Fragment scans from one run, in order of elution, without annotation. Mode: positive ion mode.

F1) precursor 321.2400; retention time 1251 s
strong (>30%): 54.914 56.932 68.983 71.049 81.022 95.064 97.112 99.014 109.079 111.034 123.132 135.033 148.990 303.335
medium (5-30%): 66.969 85.092 93.006 107.019 121.110 125.057 139.085 151.184 153.050 163.141 177.137 181.057 209.220 265.063

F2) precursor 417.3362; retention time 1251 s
strong (>30%): 153.075 154.021
medium (5-30%): 56.970 68.999 71.036 81.016 83.104 85.042 86.046 97.071 120.057 136.981 142.008 151.081 151.924 164.966 178.065 178.992 180.092 189.009 192.068 193.111 194.070 207.120 208.041 221.137 362.201 400.213

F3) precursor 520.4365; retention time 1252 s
strong (>30%): 104.062 184.062
medium (5-30%): 86.044 502.335

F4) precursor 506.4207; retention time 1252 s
strong (>30%): 74.066 88.110
medium (5-30%): 71.090 85.971 125.954 137.042 149.098 151.011 165.040 176.985 339.233 365.167 415.284 450.333
weak (<5%): 141.929 299.097 488.227

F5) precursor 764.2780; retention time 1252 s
strong (>30%): 184.066 286.338 746.468
medium (5-30%): 86.080 95.048 184.918 212.983 282.352 366.393 416.320 418.949 423.021 430.344 439.228 490.258 490.964 495.979 525.446 533.512 555.477 581.423 640.545 651.630 686.279 701.740 715.983 732.655 751.366

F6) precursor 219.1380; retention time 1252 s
strong (>30%): 100.048 156.025
medium (5-30%): 44.917 54.926 55.988 83.054 84.059 101.041 102.027 110.993 112.014 129.012 155.058 174.029
weak (<5%): 159.978 200.021

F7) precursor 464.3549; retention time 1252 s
strong (>30%): 151.025 361.084
medium (5-30%): 72.976 74.015 85.087 90.948 109.020 131.123 149.012 167.043 168.953 171.055 341.203 342.984 359.030 360.019 408.260 431.144 446.348
weak (<5%): 129.064 223.155 404.440 447.432

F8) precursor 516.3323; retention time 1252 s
strong (>30%): 102.109 404.241 460.255
medium (5-30%): 74.044 85.073 119.042 292.058 347.130 348.118 403.170 443.180 459.312 481.457
weak (<5%): 369.267

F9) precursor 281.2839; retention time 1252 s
strong (>30%): 56.944 69.080 73.029 83.051 85.098 91.043 95.092 107.119 151.046 239.115 264.999 266.974
medium (5-30%): 54.939 67.041 71.044 111.091 113.009 118.998 123.058 135.063 148.999 149.807 161.145 169.001 182.979 221.173 225.008 263.215

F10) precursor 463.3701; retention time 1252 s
strong (>30%): 359.991 407.358 463.370
medium (5-30%): 73.016 90.987 95.102 149.001 166.991 177.125 284.270 342.029 358.874 403.335 430.067 445.386
weak (<5%): 97.057 109.016 111.148 122.995 137.078 139.098 179.148 223.087 315.017 331.015 351.179 359.383 446.059

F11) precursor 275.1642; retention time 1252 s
strong (>30%): 105.021 123.112 149.014 197.031 257.148
medium (5-30%): 57.025 69.060 71.046 81.059 83.049 85.079 89.104 95.036 109.021 111.014 121.021 135.165 136.976 145.080 151.126 159.033 165.145 173.108 177.043 187.076 201.121 205.211 219.221

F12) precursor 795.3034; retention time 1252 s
strong (>30%): 71.033 114.093 184.091
medium (5-30%): 70.048 80.931 122.923 185.028 224.969 305.692 306.117 357.080 361.086 423.176 428.399 441.254 455.321 477.095 490.183 562.179 574.045 580.005 612.485 651.469 700.294 736.426 744.377 749.621 777.304

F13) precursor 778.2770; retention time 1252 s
strong (>30%): 184.055
medium (5-30%): 69.982 70.958 114.019 184.954 441.233 442.281
weak (<5%): 86.024 114.953 124.975 263.194

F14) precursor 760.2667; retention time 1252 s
strong (>30%): 184.084 239.209
medium (5-30%): 71.051 80.889 83.057 114.027 185.044 282.221 299.186
weak (<5%): 109.072 287.252 301.007 358.872 359.971

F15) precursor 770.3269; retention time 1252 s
strong (>30%): 184.106 315.280 490.122 534.014
medium (5-30%): 68.996 70.967 74.028 83.063 85.096 97.113 111.081 149.092 166.958 221.120 225.069 239.035 268.335 294.267 295.100 298.945 314.371 369.168
weak (<5%): 728.303

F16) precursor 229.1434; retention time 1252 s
strong (>30%): 100.068
medium (5-30%): 54.988 56.926 67.047 68.945 81.080 82.942 88.111 95.084 105.040 108.058 109.139 114.122 115.103 141.094 150.998 159.054 182.957 210.943
weak (<5%): 72.992 97.089 123.057 145.097 173.124

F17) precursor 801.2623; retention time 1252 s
strong (>30%): 184.033 614.044 615.013
medium (5-30%): 80.984 83.023 84.950 95.087 97.054 165.069 184.928 201.086 267.132 284.210 328.250 556.945 558.207 614.517 615.502 618.599 766.269 784.293
weak (<5%): 86.061 123.995 137.052 328.655 500.016 557.552 583.897

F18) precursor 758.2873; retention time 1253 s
strong (>30%): 184.071 476.044
medium (5-30%): 97.128 299.067 359.036 414.946 520.014
weak (<5%): 68.978 83.042

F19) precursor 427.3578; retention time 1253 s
strong (>30%): 139.072 203.066 204.059
medium (5-30%): 56.969 71.068 121.119 122.051 140.094 165.027 185.145 186.080
weak (<5%): 69.026 80.993 97.092 149.031

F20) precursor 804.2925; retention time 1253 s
strong (>30%): 95.062 184.040 265.284 308.356
medium (5-30%): 81.026 83.096 86.090 98.083 107.117 112.015 123.044 182.192 185.128 208.053 226.203 244.148 290.159 310.229 313.084 490.072 534.082 576.027 621.446
weak (<5%): 99.980 126.042 210.980 280.166 804.286

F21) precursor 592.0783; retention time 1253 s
strong (>30%): 71.018 114.036 536.303
medium (5-30%): 69.997 183.910 359.813 373.007 374.114 418.260 429.196 430.253 480.028 480.469 485.034 486.271 535.458 563.973
weak (<5%): 102.093 221.107 444.009 479.361 490.191

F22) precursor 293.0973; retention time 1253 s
strong (>30%): 101.119 123.001 149.013
medium (5-30%): 57.009 58.963 68.991 70.974 80.961 95.116 97.002 109.067 121.062 135.121 197.030 233.199 237.097 251.085 275.100
weak (<5%): 54.971 85.114 111.055 181.087 205.015 257.316

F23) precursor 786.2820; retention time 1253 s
strong (>30%): 184.072 265.279
medium (5-30%): 81.028 83.076 86.034 95.013 308.236 786.286
weak (<5%): 109.047 185.091 247.171

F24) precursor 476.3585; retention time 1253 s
strong (>30%): 149.028 167.054 221.086 225.027 239.024 295.132 298.990 369.148 381.304
medium (5-30%): 73.066 91.019 116.977 223.129 226.987 281.051 313.020 339.332 355.138
weak (<5%): 159.083 364.178

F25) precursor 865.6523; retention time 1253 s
strong (>30%): 368.359 651.678
medium (5-30%): 83.966 123.105 146.933 184.081 202.241 216.126 298.174 368.899 394.363 597.599
weak (<5%): 80.975 367.085 449.434 597.213 611.627

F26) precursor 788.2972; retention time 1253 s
strong (>30%): 310.303 311.301
medium (5-30%): 81.027 95.088 97.136 109.100 169.120 170.066 267.216 268.335 293.242
weak (<5%): 83.033 123.114

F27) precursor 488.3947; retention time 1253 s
strong (>30%): 327.191
medium (5-30%): 57.005 74.092 119.099 127.043 347.236

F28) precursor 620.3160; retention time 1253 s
strong (>30%): 70.997 81.042 85.037 95.092 97.099 108.998 123.036 267.238 328.317 354.088
medium (5-30%): 66.968 69.002 83.049 89.035 111.064 137.164 152.066 184.065 249.225 266.295 284.219 508.192 559.887 564.310 602.239
weak (<5%): 157.035 266.933 543.264

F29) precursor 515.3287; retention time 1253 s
strong (>30%): 403.238 459.328
medium (5-30%): 347.200
weak (<5%): 291.054 458.429

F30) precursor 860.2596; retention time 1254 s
strong (>30%): 155.124 239.264 282.293
medium (5-30%): 81.043 85.059 95.134 109.075 137.070 441.423 442.305
weak (<5%): 97.053 287.213

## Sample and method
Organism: Homo sapiens
Instrument: Orbitrap Eclipse
Method: MS/MS in quadrupole linear ion trap
Material: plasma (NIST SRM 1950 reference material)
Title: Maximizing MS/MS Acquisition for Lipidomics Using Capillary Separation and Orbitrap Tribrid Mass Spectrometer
